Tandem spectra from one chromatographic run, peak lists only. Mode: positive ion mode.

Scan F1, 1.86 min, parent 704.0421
602.0286:21 644.0116:100 645.0062:15 685.9852:11

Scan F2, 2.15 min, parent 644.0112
373.9588:5 415.9694:5 488.8189:5 518.0144:7 540.0154:6 582.0171:10 602.0269:36 603.0252:7 604.0347:5 644.0132:100

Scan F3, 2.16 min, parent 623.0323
393.9699:18 413.9765:13 415.9730:13 455.9871:15 475.9920:21 477.9886:34 540.0060:95 541.0100:12 558.0165:32 623.0317:100

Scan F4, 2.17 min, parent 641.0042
540.0065:10 582.0089:7 602.0259:100 603.0186:11 622.0449:6 640.9984:6

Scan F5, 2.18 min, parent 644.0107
245.9337:8 371.9667:6 456.0012:5 539.9990:6 542.0134:5 562.0070:6 582.0241:9 602.0268:58 622.0331:6 644.0096:100

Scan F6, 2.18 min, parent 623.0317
331.9540:11 393.9709:18 413.9774:13 415.9727:12 455.9865:17 475.9939:19 477.9899:35 540.0069:96 558.0166:31 623.0327:100

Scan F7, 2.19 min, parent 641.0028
183.9622:4 338.9977:4 540.0090:6 540.0397:5 582.0249:5 602.0199:100 603.0234:9 641.0034:19

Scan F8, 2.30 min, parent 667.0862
477.9960:6 540.0024:20 602.0329:10 622.0284:100 623.0425:9

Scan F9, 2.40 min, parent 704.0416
602.0282:15 603.0281:5 644.0146:100 645.0042:16 685.9940:5

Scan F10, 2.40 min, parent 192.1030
106.0676:6 107.0450:14 134.0559:13 134.9771:6 135.0458:22 150.0910:31 151.0956:5 174.0850:8 175.0891:7 192.1021:100

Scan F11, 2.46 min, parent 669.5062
184.0689:6 331.0159:6 350.9603:5 355.9521:5 413.9804:7 540.0075:13 562.0139:6 602.0244:25 622.0294:100 623.0233:9

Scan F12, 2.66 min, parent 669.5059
540.0004:8 580.0918:6 602.0121:14 622.0323:100 623.0405:20 640.9957:11 641.5052:5 645.7890:6 648.4877:6 648.9951:8

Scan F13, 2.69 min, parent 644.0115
242.9461:6 455.9919:6 518.0060:6 540.0321:6 562.0215:6 582.0168:6 602.0220:52 603.0203:20 617.9696:7 644.0065:100

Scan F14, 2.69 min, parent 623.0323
393.9707:17 413.9767:14 415.9727:13 455.9883:19 475.9942:19 477.9893:37 540.0065:98 541.0085:11 558.0166:32 623.0308:100

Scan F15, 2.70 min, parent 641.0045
223.0132:7 318.8633:7 518.0015:17 541.0034:8 542.0193:7 562.0346:10 582.0168:13 602.0182:100 603.0306:21 622.0201:7

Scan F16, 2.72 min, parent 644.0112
329.9551:6 475.9937:5 518.0018:10 538.0101:5 562.0113:7 582.0065:5 602.0219:46 603.0308:8 638.0165:6 644.0108:100

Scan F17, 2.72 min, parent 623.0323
393.9695:18 413.9771:14 415.9721:10 455.9864:17 475.9939:19 477.9883:32 540.0056:88 541.0074:10 558.0161:30 623.0314:100

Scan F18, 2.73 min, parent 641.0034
518.0112:5 540.0070:7 582.0104:6 602.0208:100 603.0206:13

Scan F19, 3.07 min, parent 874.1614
193.1206:100 235.1265:5 253.1430:53 254.1424:14 428.1235:5 622.0277:13 644.0088:54 645.0319:10 693.8543:5 705.9951:7

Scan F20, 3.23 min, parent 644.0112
248.9840:5 284.9278:5 518.0021:8 582.0126:9 602.0220:62 603.0245:17 603.1519:5 635.2700:5 637.9815:7 644.0164:100

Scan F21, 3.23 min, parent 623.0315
331.9535:10 393.9704:18 413.9771:12 455.9864:17 475.9938:20 477.9885:33 540.0066:90 541.0094:11 558.0171:29 623.0321:100

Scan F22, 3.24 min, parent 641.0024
305.1302:5 310.9925:5 518.0018:9 540.0084:7 582.0113:9 602.0236:100 603.0323:22 604.0148:9 619.9744:6 641.0086:16

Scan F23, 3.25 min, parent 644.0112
455.9888:7 517.9967:15 562.0237:8 582.0197:18 602.0248:60 603.0269:11 622.0273:7 639.9632:8 639.9938:9 644.0092:100

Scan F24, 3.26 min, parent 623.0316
331.9548:10 393.9702:20 413.9769:11 415.9722:13 455.9872:17 475.9928:21 477.9898:35 540.0063:88 558.0159:31 623.0313:100

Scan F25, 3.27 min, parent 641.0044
301.0229:5 455.9901:5 477.9849:6 519.0107:7 540.0085:7 561.9982:5 602.0213:100 603.0267:13 637.9756:6 641.0095:10

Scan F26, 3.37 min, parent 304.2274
98.0609:4 156.0929:4 159.1198:4 196.1158:6 200.0092:5 217.1576:14 248.9494:4 259.2027:4 304.2274:100

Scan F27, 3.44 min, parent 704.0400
224.0605:5 511.0905:5 582.0145:5 602.0279:23 644.0123:100 645.0114:13 659.9799:5 685.9619:5

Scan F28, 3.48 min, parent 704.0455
256.1331:5 329.1824:6 329.9981:5 540.0225:7 602.0147:29 622.0309:8 644.0110:100 645.0135:19 646.0135:5 685.9824:5

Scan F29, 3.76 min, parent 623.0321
393.9702:20 413.9759:13 415.9725:15 455.9887:19 475.9925:21 477.9890:37 540.0060:97 541.0092:13 558.0163:31 623.0325:100

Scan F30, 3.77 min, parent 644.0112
207.0137:6 268.1094:8 391.9728:6 393.9749:8 562.0014:8 582.0169:7 602.0226:49 603.0236:10 639.9413:6 644.0146:100

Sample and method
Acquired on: maXis
Sample: material: taurodeoxycholic acid standard; run type: standard; method: positive ESI, C18, maXis qTOF
Title: BileAcid - AnimalExtracts 88 positive
